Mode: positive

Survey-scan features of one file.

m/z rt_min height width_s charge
158.970 0.14 4.6e1 13 -
158.969 0.43 4.9e1 10 -
158.967 0.57 4.4e1 8 -
158.970 0.61 5.5e1 5 -
113.968 0.63 4.8e1 5 -
223.996 0.70 4.2e2 4 -
111.015 0.70 2.8e2 5 -
640.898 0.70 2.5e2 4 -
641.891 0.70 2.0e2 3 -
638.894 0.70 1.9e2 3 -
224.998 0.70 1.5e2 3 -
669.849 0.70 1.2e2 3 -
384.940 0.70 1.2e2 3 -
270.957 0.70 8.1e1 4 -
414.896 0.70 7.8e1 3 -
269.959 0.70 5.6e1 4 -
182.969 0.71 3.0e2 3 -
200.980 0.71 2.4e2 4 -
382.941 0.71 1.7e2 2 -
639.903 0.71 1.6e2 3 -
170.071 0.71 1.4e2 3 -
128.025 0.71 1.3e2 5 -
151.041 0.71 1.2e2 4 -
114.993 0.71 1.2e2 4 -
183.970 0.71 1.0e2 3 -
184.967 0.71 1.0e2 4 -
670.852 0.71 1.0e2 3 -
245.029 0.71 9.8e1 5 -
385.926 0.71 8.9e1 4 -
415.889 0.71 7.2e1 3 -
527.895 0.71 6.3e1 3 -
526.917 0.71 6.1e1 4 -
673.846 0.71 5.6e1 3 -
189.104 0.71 4.7e1 4 -
110.004 0.72 7.8e2 3 -
129.043 0.72 3.6e2 5 -
112.011 0.72 2.7e2 5 -
243.027 0.72 2.2e2 4 -
254.950 0.72 1.7e2 3 -
225.996 0.72 1.6e2 4 -
268.955 0.72 1.3e2 4 -
231.931 0.72 7.0e1 4 -
131.043 0.72 6.8e1 5 -
412.933 0.72 6.2e1 3 -
123.047 0.72 5.6e1 3 -
100.030 0.72 5.5e1 4 -
525.916 0.72 5.4e1 3 -
296.950 0.72 5.1e1 4 -
140.967 0.73 2.4e2 4 -
130.047 0.73 9.0e1 2 -
214.926 0.73 6.4e1 4 -
112.972 0.73 5.5e1 3 -
147.058 0.73 4.9e1 3 -
141.968 0.74 7.6e1 3 -
510.795 0.77 2.5e2 3 -
594.757 0.77 1.1e2 3 -
512.798 0.77 9.7e1 3 -
680.716 0.77 5.8e1 3 -
662.749 0.77 5.5e1 3 -
274.882 0.78 5.9e2 3 -
526.768 0.78 5.2e2 3 -
442.807 0.78 3.9e2 3 -
190.919 0.78 2.1e2 4 -
426.833 0.78 1.7e2 3 -
358.845 0.78 1.7e2 3 -
694.694 0.78 1.5e2 3 -
444.801 0.78 1.4e2 3 -
778.664 0.78 1.3e2 4 -
290.854 0.79 2.7e3 3 1
460.780 0.79 2.9e2 3 -
528.767 0.79 2.4e2 3 -
380.780 0.79 1.9e2 2 -
632.664 0.79 1.8e2 2 -
276.883 0.79 1.5e2 3 -
374.820 0.79 1.3e2 3 -
862.611 0.79 1.1e2 3 -
702.649 0.79 1.0e2 4 -
946.569 0.79 9.2e1 2 -
768.636 0.79 8.7e1 2 -
710.658 0.79 8.3e1 3 -
952.541 0.79 8.2e1 3 -
1088.514 0.79 5.9e1 3 -
462.781 0.79 5.5e1 3 -
206.888 0.79 1.7e3 3 -
122.927 0.79 9.9e2 4 -
292.856 0.79 8.9e2 3 -
542.742 0.79 7.4e2 3 1
458.782 0.79 6.9e2 3 -
208.892 0.79 5.1e2 3 -
124.930 0.79 2.0e2 2 -
294.856 0.79 9.6e1 3 -
780.648 0.79 9.0e1 4 -
1200.440 0.79 5.0e1 3 -
210.892 0.79 4.6e1 3 -
171.023 0.82 6.0e2 2 -
185.042 0.82 2.9e2 2 -
174.899 0.83 1.7e2 4 -
133.067 0.83 1.2e2 3 -
104.108 0.84 4.5e2 5 -
305.148 0.84 9.9e1 3 -
